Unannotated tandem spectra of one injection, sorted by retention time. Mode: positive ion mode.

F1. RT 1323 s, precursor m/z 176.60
65.0400=13
67.0286=19
67.0540=3
77.0367=7
77.0429=3
79.0528=3
81.0455=4
82.0518=100
83.0540=12
83.0565=7
85.0363=3
85.0402=3
91.0535=30
92.0563=3
97.0373=6
97.0401=8
123.0767=4
123.0782=4
123.0845=3
124.0865=20
149.0170=4
149.0222=10

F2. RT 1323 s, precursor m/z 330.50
74.0394=3
75.0246=100
75.0319=20
76.0248=8
77.0218=5
89.0564=3
117.0723=22
242.2238=8
286.2260=21
287.2219=7
288.2244=6
328.2700=10

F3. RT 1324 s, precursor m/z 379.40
73.0463=74
74.0467=6
149.0222=7
250.9683=22
265.0138=5
265.0206=8
266.9991=100
267.9980=29
268.9942=18
281.0520=15
282.0508=6
338.3385=9
355.0702=41
356.0596=24
357.0557=14
357.0717=13

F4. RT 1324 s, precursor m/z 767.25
71.0850=19
85.0987=20
89.0591=18
117.0891=30
133.0854=23
143.0160=100
175.1307=21
233.1732=26
253.2931=18
311.3282=31
341.0188=26
369.3591=20
369.3700=25
413.3005=47
429.0736=26
683.5972=46
684.1874=23
684.2059=22
684.5897=22
699.5921=23
705.5554=29
728.6524=20

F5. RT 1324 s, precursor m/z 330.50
75.0259=100
76.0274=10
117.0755=22
242.2330=10
286.2002=6
286.2169=29
287.2176=6
326.3694=4
326.3897=3
328.2629=10

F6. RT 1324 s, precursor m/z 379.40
73.0464=70
74.0480=7
75.0271=7
133.0172=6
149.0431=6
248.9906=7
250.9687=18
251.9641=5
265.0188=8
267.0042=100
268.0054=22
268.9946=18
281.0478=12
338.3417=15
355.0708=55
356.0655=19
357.0643=12
358.0699=6

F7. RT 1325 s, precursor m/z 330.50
75.0247=100
76.0286=7
77.0170=3
89.0552=3
117.0709=21
118.0742=3
242.2216=5
242.2370=8
286.2188=32
287.2195=8
288.2173=3
328.2495=4
328.2700=10

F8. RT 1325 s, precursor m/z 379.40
73.0464=72
74.0456=8
147.0641=5
149.0205=8
149.0429=6
250.9661=20
251.9682=5
265.0161=5
266.9945=100
268.0027=24
268.9942=17
281.0497=15
286.2164=5
321.3099=5
328.2674=6
338.3333=11
355.0675=47
356.0622=18
356.0755=18
357.0637=16
358.0639=5

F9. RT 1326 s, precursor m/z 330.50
75.0248=100
76.0226=5
76.0288=6
88.0572=3
89.0567=2
117.0727=23
118.0744=3
186.2213=2
242.2288=6
286.2171=23
287.2202=6
326.3772=5
328.2580=6
328.2657=9

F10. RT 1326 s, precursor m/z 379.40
69.0697=8
73.0466=88
73.0538=11
74.0470=9
75.0236=8
135.1144=8
149.0191=8
250.9622=20
251.9665=8
266.9951=100
267.0113=36
267.9825=12
267.9987=39
268.9902=16
281.0456=17
281.0575=13
282.0491=8
338.3419=26
355.0736=51
356.0658=20
356.0737=24
357.0672=17

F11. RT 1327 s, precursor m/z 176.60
65.0376=12
65.0398=8
67.0285=14
75.0257=5
77.0378=10
77.0415=4
82.0517=100
83.0500=5
83.0526=7
83.0552=9
91.0534=29
92.0562=4
97.0386=7
97.0414=4
99.0526=5
123.0751=4
123.0782=4
124.0849=18
124.0944=4
149.0206=9
149.0223=9
149.0258=7

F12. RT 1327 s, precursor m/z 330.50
75.0257=100
76.0260=9
76.0309=3
77.0217=6
117.0693=12
117.0723=12
242.2221=4
242.2265=5
242.2352=5
286.2076=8
286.2171=23
286.2338=4
286.2386=3
287.2083=2
287.2155=3
287.2226=5
287.2274=4
328.2504=2
328.2555=8
328.2607=6
328.2657=6
328.2760=5

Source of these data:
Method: in-house method, reversed-phase LC-HRMS
Run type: blank
Tags: Network
